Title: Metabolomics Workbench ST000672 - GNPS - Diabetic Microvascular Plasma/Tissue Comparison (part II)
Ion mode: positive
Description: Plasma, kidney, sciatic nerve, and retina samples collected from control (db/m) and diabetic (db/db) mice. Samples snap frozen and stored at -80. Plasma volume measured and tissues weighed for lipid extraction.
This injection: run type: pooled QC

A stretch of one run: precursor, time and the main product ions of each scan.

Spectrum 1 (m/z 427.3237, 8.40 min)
81.0713:1%;86.0976:2%;118.9206:1%;136.9315:2%;162.9475:13%;184.0724:3%;222.0176:6%;264.2692:10%;286.1933:2%;295.2204:1%;410.3943:1%;416.9840:1%;418.3215:29%;427.3284:100%

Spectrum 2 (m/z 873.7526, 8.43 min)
184.0736:17%;815.6974:100%;873.7500:15%

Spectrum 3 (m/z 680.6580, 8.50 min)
239.2366:2%;263.2370:7%;379.2861:2%;381.3004:7%;383.3155:71%;407.3157:99%;409.3309:9%;495.2658:5%;551.3276:5%;575.5030:100%;603.5370:2%;607.3903:8%;663.4540:22%;663.5563:2%

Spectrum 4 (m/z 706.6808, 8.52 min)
59.0632:13%;184.0736:1%;262.2525:1%;407.3162:3%;409.3308:3%;435.3460:1%;573.4877:2%;601.5170:3%;612.6074:1%;630.6179:5%;648.6276:1%;689.5703:1%;704.4291:1%;706.6810:100%

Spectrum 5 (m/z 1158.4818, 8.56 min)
632.6270:2%;794.5785:1%;805.1327:3%;805.6303:1%;833.6551:1%;834.1640:6%;834.6716:100%;835.1753:34%;977.6332:4%;1158.4828:51%

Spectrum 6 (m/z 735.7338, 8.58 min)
88.1137:38%;184.0735:28%;185.0766:5%;262.2538:5%;264.2702:1%;280.2625:1%;612.6032:2%;618.6146:4%;630.6164:29%;636.6336:2%;648.6292:10%;735.7326:100%

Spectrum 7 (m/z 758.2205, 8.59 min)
147.0656:2%;184.0727:6%;207.0311:2%;221.0827:3%;266.9991:1%;281.0502:18%;295.1043:1%;326.9637:2%;341.0182:8%;355.0693:5%;415.0371:5%;429.0881:8%;503.1060:12%;758.2197:100%

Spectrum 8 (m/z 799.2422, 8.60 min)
59.0639:9%;149.0229:5%;184.0728:23%;391.2867:14%;392.2826:7%;739.5758:3%;760.5648:6%;760.5980:6%;778.6276:5%;781.6572:4%;782.5248:3%;782.5593:7%;790.0471:2%;799.2460:100%

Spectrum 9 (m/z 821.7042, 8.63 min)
184.0730:6%;185.0771:1%;186.0765:1%;608.6293:1%;614.6188:1%;632.6302:1%;638.5978:1%;638.6405:7%;734.5727:5%;762.6316:19%;763.6022:3%;803.6616:1%;821.7044:100%

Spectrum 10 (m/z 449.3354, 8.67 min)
58.8879:1%;59.0633:54%;59.0872:1%;206.0407:1%;350.3472:2%;410.3342:1%;419.3365:3%;428.3293:1%;428.8300:1%;449.3385:100%

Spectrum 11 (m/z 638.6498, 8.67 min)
250.2518:3%;251.2561:3%;252.2643:2%;253.2697:2%;264.2688:11%;265.2726:18%;266.2757:7%;282.2805:2%;283.2828:3%;590.6135:2%;602.6184:10%;603.5602:2%;618.6059:1%;620.6217:100%

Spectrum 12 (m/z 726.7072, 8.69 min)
59.0625:49%;88.1134:89%;197.0781:12%;235.0959:100%;337.2755:19%;543.5018:32%;585.5101:20%;650.6409:31%;666.4802:13%;667.4847:83%;668.6444:23%;685.4374:14%;708.6855:15%;711.5297:17%

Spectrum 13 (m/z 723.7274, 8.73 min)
59.0630:11%;88.1136:21%;184.0705:6%;264.2700:6%;604.5356:7%;618.6044:10%;632.6273:5%;632.6492:6%;636.5546:5%;663.4475:36%;663.5194:5%;688.6899:5%;706.5081:22%;723.7325:100%

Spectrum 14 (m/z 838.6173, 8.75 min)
184.0743:3%;653.5443:4%;654.6069:7%;655.6157:51%;761.5176:3%;778.6052:11%;779.6100:100%

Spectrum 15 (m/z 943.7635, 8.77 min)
59.0633:2%;184.0739:3%;547.5247:4%;548.5247:4%;759.6238:2%;760.6058:1%;760.6576:1%;856.6680:3%;858.6407:2%;867.7283:2%;883.5573:1%;884.6332:2%;909.7303:1%;943.7585:100%

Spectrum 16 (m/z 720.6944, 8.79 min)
59.0630:8%;184.0725:36%;319.2549:3%;421.3322:24%;423.3451:22%;573.4777:2%;579.5295:15%;601.5168:34%;605.5447:6%;615.5176:2%;644.6321:5%;685.6400:2%;703.5811:3%;720.6946:100%

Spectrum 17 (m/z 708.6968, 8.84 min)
59.0632:13%;264.2655:1%;409.3301:16%;411.3456:5%;435.3455:4%;437.3598:7%;463.3780:1%;491.4070:1%;547.4713:2%;575.4975:12%;603.5338:7%;632.6376:6%;691.5994:1%;708.6932:100%

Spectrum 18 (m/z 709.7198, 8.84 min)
59.0634:90%;264.2680:31%;409.3311:38%;410.3354:54%;412.3492:17%;436.3497:16%;437.3596:14%;438.3678:21%;576.5085:54%;604.5360:38%;614.6224:14%;632.6342:100%;633.6420:32%;650.6447:29%

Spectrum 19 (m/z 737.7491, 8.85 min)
88.1136:38%;264.2686:5%;282.2782:1%;614.6232:3%;632.6321:28%;650.6394:10%;702.5776:1%;737.7468:100%

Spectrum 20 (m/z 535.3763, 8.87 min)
79.0573:2%;88.1112:3%;133.1003:2%;173.1309:6%;187.1474:1%;197.0750:7%;197.0879:14%;235.1048:3%;255.1286:1%;363.1750:13%;440.1217:8%;475.3105:10%;517.3578:2%;535.3756:100%

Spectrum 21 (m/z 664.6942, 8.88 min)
88.1140:34%;264.2708:52%;495.2630:34%;496.2690:63%;552.3190:52%;552.3466:37%;608.3984:58%;628.6274:33%;629.5332:84%;646.6517:100%;647.5415:64%;647.6460:44%;647.6904:62%;664.6971:43%

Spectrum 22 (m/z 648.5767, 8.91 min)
262.2544:29%;262.2713:4%;280.2625:9%;282.2762:14%;442.2948:14%;612.5884:4%;612.6263:21%;613.5596:34%;630.6193:100%;632.5983:4%;648.5812:29%

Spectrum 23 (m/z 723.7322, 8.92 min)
74.0977:12%;264.2675:8%;264.2834:6%;614.6291:11%;632.6379:84%;650.6283:6%;650.6487:22%;663.4454:18%;663.4748:20%;663.6160:9%;688.6223:10%;705.6789:5%;706.5095:11%;723.7277:100%

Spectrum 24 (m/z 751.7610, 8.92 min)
88.1141:9%;102.1289:29%;264.2731:14%;265.2743:12%;266.2735:5%;610.5187:5%;616.6329:6%;632.6320:21%;633.6336:20%;634.6390:89%;651.6345:9%;652.6506:28%;734.6655:17%;751.7636:100%

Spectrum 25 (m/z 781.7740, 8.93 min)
132.1390:100%;184.0724:28%;223.0454:7%;578.5266:7%;598.4874:15%;651.5660:5%;682.6722:7%;722.4774:10%;722.4980:20%;722.5521:15%;746.6236:31%;763.6288:10%;764.6176:8%;781.7710:99%

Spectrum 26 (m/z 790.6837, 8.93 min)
100.1133:7%;184.0731:100%;185.0764:13%;186.0774:5%;605.5497:38%;649.5182:82%;732.5541:4%;747.4940:6%;788.0978:6%

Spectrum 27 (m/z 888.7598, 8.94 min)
184.0726:4%;571.4733:10%;573.4859:14%;575.4988:11%;591.4946:4%;597.4906:9%;599.5011:13%;601.5092:5%;617.5180:4%;787.6027:4%;830.5704:5%;835.7180:7%;853.7242:92%;888.7512:100%

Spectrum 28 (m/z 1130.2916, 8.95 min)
223.0687:1%;281.0508:3%;297.0878:1%;341.0200:3%;355.0703:9%;371.1028:12%;429.0902:7%;445.1189:10%;503.1049:2%;519.1217:1%;519.1425:1%;577.1180:1%;740.5867:1%;1130.2902:100%

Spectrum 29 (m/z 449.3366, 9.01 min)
59.0633:69%;88.1134:1%;350.3430:3%;354.9367:2%;449.3374:100%

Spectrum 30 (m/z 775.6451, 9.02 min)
184.0739:39%;185.0777:15%;221.0846:20%;262.2489:27%;372.1152:11%;386.2748:8%;386.2912:15%;390.2808:8%;413.2691:11%;634.5049:19%;658.6514:100%;676.6381:20%;676.6788:18%;715.4618:10%
